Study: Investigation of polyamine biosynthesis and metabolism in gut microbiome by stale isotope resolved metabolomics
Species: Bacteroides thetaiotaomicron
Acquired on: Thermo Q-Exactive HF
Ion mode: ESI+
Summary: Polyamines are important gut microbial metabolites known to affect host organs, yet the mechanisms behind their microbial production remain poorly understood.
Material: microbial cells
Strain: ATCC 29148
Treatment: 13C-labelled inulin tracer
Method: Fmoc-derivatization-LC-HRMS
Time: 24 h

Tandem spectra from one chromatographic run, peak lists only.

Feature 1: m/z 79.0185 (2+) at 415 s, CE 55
#1 56.9656|65
#2 60.0452|6
#3 65.6374|6
#4 65.6540|5
#5 65.7324|5
#6 67.5107|7
#7 68.2408|6
#8 71.0294|5
#9 71.1645|6
#10 72.9378|6
#11 74.0189|6
#12 74.1863|7
#13 76.5158|26
#14 79.0186|6
#15 79.0220|9
#16 80.7007|5
#17 88.0239|11
#18 95.0499|15
#19 97.0081|100
#20 111.6675|5
#21 113.9639|5
#22 120.0240|12

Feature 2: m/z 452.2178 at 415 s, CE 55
#1 70.0659|4
#2 84.0815|7
#3 85.0403|3
#4 167.1181|4
#5 169.0972|7
#6 178.0779|51
#7 179.0858|100
#8 180.0891|10
#9 210.1240|5

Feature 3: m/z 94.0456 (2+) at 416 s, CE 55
#1 53.0395|7
#2 67.0550|22
#3 68.4148|6
#4 71.0298|21
#5 77.4178|6
#6 80.0349|6
#7 80.9319|11
#8 90.5314|6
#9 91.0017|49
#10 91.0548|12
#11 91.4818|8
#12 92.0001|11
#13 102.5096|14
#14 121.9583|40
#15 123.9549|18
#16 130.9584|52
#17 132.9553|13
#18 148.9690|100
#19 150.9658|35
#20 166.9798|7
#21 171.9848|15
#22 173.9824|5

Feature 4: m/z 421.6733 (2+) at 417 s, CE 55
#1 70.0659|5
#2 72.0815|5
#3 132.1022|4
#4 178.0780|48
#5 179.0859|100
#6 180.0891|18
#7 330.3000|5
#8 375.2872|4

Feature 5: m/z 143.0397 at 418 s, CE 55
#1 50.0746|8
#2 60.9873|12
#3 61.0021|8
#4 65.9036|11
#5 65.9271|9
#6 78.9978|36
#7 84.9604|13
#8 97.0082|93
#9 120.0239|91
#10 138.0343|100
#11 143.0396|13

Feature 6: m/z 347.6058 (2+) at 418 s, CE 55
#1 81.0454|3
#2 81.0705|4
#3 84.0814|3
#4 125.0824|4
#5 145.0496|3
#6 178.0780|61
#7 179.0859|100
#8 180.0889|12
#9 202.1078|3
#10 272.0923|9
#11 304.8617|6
#12 304.8841|5
#13 315.1163|3

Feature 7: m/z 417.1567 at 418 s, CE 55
#1 122.0716|3
#2 178.0779|65
#3 179.0858|100
#4 180.0891|7

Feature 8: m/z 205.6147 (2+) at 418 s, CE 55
#1 55.0551|11
#2 56.9656|90
#3 57.0708|11
#4 81.0706|11
#5 83.0863|16
#6 105.0704|12
#7 109.1015|10
#8 118.0656|11
#9 120.0811|35
#10 121.0288|13
#11 121.0845|13
#12 133.0289|13
#13 146.0602|22
#14 149.0235|100
#15 150.0270|10
#16 170.5574|26
#17 178.0780|34
#18 179.0866|46
#19 179.5625|33
#20 180.0892|15
#21 230.1184|24
#22 304.8741|17

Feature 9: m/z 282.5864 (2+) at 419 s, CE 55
#1 67.0821|9
#2 84.0815|9
#3 84.9604|19
#4 91.0550|15
#5 93.0706|16
#6 95.0862|12
#7 108.0005|9
#8 119.0858|9
#9 134.0968|22
#10 163.0391|100
#11 178.0777|63
#12 179.0863|97
#13 180.0892|17
#14 202.7639|55
#15 202.7756|14
#16 255.1167|16
#17 258.9380|17
#18 259.0557|10
#19 259.1109|10
#20 260.0712|10
#21 273.1281|15
#22 304.8697|37

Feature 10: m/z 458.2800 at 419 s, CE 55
#1 56.0503|7
#2 70.0658|4
#3 144.0239|7
#4 149.1076|14
#5 162.0346|7
#6 178.0779|53
#7 179.0859|100
#8 180.0891|13
#9 208.0220|4
#10 236.2122|5

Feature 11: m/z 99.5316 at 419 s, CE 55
#1 58.0295|100
#2 69.0342|48
#3 71.0499|8
#4 82.0658|13

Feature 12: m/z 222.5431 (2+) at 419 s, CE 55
#1 56.9657|12
#2 58.0660|5
#3 91.0549|11
#4 119.0495|11
#5 134.9816|6
#6 135.0442|10
#7 149.0237|4
#8 150.9765|13
#9 163.0391|7
#10 166.9716|15
#11 174.9852|4
#12 176.9817|7
#13 178.0776|21
#14 178.9713|100
#15 179.0857|25
#16 194.9662|8
#17 196.9818|5
#18 203.2115|15
#19 225.0430|44
#20 227.0226|17
#21 242.0815|7
#22 304.8661|10

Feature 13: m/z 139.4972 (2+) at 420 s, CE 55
#1 54.6227|22
#2 54.8021|23
#3 57.0707|36
#4 60.9504|23
#5 69.0342|97
#6 69.0708|26
#7 83.0499|100
#8 83.9939|21
#9 95.1240|27
#10 97.0654|28
#11 98.8979|27
#12 109.0650|45
#13 116.9664|21
#14 118.3382|21
#15 121.1015|41
#16 124.0886|94
#17 137.8254|24
#18 148.8863|22
#19 165.4439|23
#20 174.9852|81
#21 207.0186|23
#22 223.4055|21

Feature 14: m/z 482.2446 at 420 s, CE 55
#1 70.0659|12
#2 84.0814|5
#3 102.0554|3
#4 158.0601|5
#5 168.0809|8
#6 178.0779|44
#7 179.0858|100
#8 180.0891|14
#9 186.0916|20

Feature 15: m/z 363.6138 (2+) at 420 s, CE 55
#1 70.0658|7
#2 84.0815|4
#3 132.1022|4
#4 146.1178|4
#5 178.0779|65
#6 179.0859|100
#7 180.0891|13
#8 203.7423|6
#9 208.0556|3
#10 257.2673|6
#11 301.2934|17
#12 304.8654|3
#13 309.1502|4
#14 374.1780|4
#15 392.1881|8

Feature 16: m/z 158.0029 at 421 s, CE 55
#1 60.9873|3
#2 78.9977|41
#3 97.0081|100
#4 106.9924|41
#5 120.0239|8
#6 125.0028|56
#7 130.0080|4
#8 148.0185|4

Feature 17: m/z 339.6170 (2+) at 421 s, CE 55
#1 70.0659|4
#2 81.0706|5
#3 91.8690|3
#4 112.1124|4
#5 126.0554|4
#6 145.0498|5
#7 154.0496|3
#8 168.1056|3
#9 178.0779|61
#10 179.0858|100
#11 180.0891|10
#12 183.0230|5
#13 210.3351|3
#14 229.0498|4
#15 238.0484|3
#16 242.0811|20
#17 252.0653|4
#18 254.0817|5
#19 256.1135|4
#20 260.0911|5
#21 590.6945|4

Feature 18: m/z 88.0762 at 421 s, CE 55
#1 56.9515|1
#2 60.9132|1
#3 60.9385|1
#4 60.9437|1
#5 67.9526|1
#6 70.0658|1
#7 73.0040|1
#8 88.0763|100

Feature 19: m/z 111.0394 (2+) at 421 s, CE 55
#1 55.0551|23
#2 63.4493|20
#3 65.8604|20
#4 67.0548|21
#5 68.5424|26
#6 68.9529|80
#7 68.9978|34
#8 69.0706|25
#9 70.9426|42
#10 71.2800|21
#11 72.9916|22
#12 77.5399|20
#13 82.0657|29
#14 86.9934|28
#15 88.9529|20
#16 96.5314|100
#17 100.0249|35
#18 105.0037|71
#19 105.5366|58
#20 106.0046|31
#21 139.7792|20
#22 206.3361|38

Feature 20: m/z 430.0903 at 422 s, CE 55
#1 84.0814|4
#2 97.0081|4
#3 102.0917|4
#4 134.0396|8
#5 142.9955|4
#6 144.0237|6
#7 146.0394|42
#8 162.0343|16
#9 169.0555|4
#10 178.0779|63
#11 179.0858|100
#12 180.0271|23
#13 180.0888|7
#14 181.0111|8
#15 183.0267|5
#16 190.0116|15
#17 202.1073|3
#18 208.0216|5
#19 304.8815|5

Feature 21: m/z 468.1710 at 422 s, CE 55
#1 70.0658|4
#2 84.0814|4
#3 156.0806|4
#4 178.0779|42
#5 179.0858|100
#6 180.0892|12
#7 228.0924|16
#8 229.0768|5
#9 246.1030|23
#10 290.0936|4

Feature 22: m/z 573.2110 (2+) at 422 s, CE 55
#1 176.1077|3
#2 178.0779|42
#3 179.0858|100
#4 180.0890|13
#5 272.0916|7
#6 315.1173|3
#7 406.1776|5
#8 426.1494|5

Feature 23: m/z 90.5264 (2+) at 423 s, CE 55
#1 56.7876|18
#2 56.9535|18
#3 56.9657|76
#4 60.8576|18
#5 65.0393|49
#6 68.9528|59
#7 72.9379|22
#8 74.4321|17
#9 74.6109|17
#10 75.4295|19
#11 76.5159|33
#12 77.8568|24
#13 77.8597|18
#14 79.0186|19
#15 87.0046|33
#16 88.0237|20
#17 96.9876|18
#18 97.3369|18
#19 97.4684|17
#20 113.9640|100
#21 119.8900|17
#22 131.9740|18

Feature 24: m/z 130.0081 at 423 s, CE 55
#1 60.9873|6
#2 78.9977|27
#3 88.1127|3
#4 97.0081|100
#5 120.0239|23

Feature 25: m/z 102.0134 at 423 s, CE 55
#1 60.9873|11
#2 78.9977|30
#3 97.0081|100

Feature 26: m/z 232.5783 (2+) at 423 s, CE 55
#1 55.0551|8
#2 56.9656|10
#3 69.0706|6
#4 72.0452|8
#5 84.9604|6
#6 120.0811|41
#7 134.9545|7
#8 152.9653|29
#9 170.9759|21
#10 174.1280|7
#11 178.0777|77
#12 179.0859|95
#13 180.0890|15
#14 180.9602|6
#15 184.0293|5
#16 190.9449|9
#17 201.0185|6
#18 208.0628|7
#19 208.9550|100
#20 226.9655|29
#21 242.0813|20
#22 260.0913|16

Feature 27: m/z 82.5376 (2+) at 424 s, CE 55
#1 55.0551|12
#2 56.9656|100
#3 58.5054|6
#4 60.9586|6
#5 62.0246|6
#6 67.0424|5
#7 67.5106|15
#8 70.0133|4
#9 71.0298|61
#10 71.5301|3
#11 72.0285|7
#12 76.5158|7
#13 77.5034|3
#14 79.0185|5
#15 80.0350|15
#16 80.5354|3
#17 82.5378|12
#18 88.0237|4
#19 100.0248|12
#20 118.0352|5
#21 121.9582|4
#22 148.9691|4

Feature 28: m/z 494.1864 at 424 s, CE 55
#1 70.0659|4
#2 84.0815|6
#3 105.0701|3
#4 178.0779|56
#5 179.0858|100
#6 180.0892|15
#7 193.0400|4
#8 200.0978|7
#9 201.0815|4
#10 202.2022|8
#11 217.0770|3
#12 218.1078|8
#13 226.0769|3
#14 228.0924|30
#15 229.0763|8
#16 244.0871|9
#17 246.1031|61
#18 272.0822|4
#19 290.0926|3
#20 304.8753|6

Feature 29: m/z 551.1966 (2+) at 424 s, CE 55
#1 84.0815|7
#2 129.1025|5
#3 178.0779|39
#4 179.0858|100
#5 180.0890|11
#6 202.3233|5
#7 272.0917|8
#8 394.1942|3
#9 406.1765|4
#10 426.1486|6

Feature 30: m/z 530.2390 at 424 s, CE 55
#1 70.0660|6
#2 98.0605|4
#3 167.1182|7
#4 178.0780|51
#5 179.0858|100
#6 180.0893|9
#7 195.1131|13
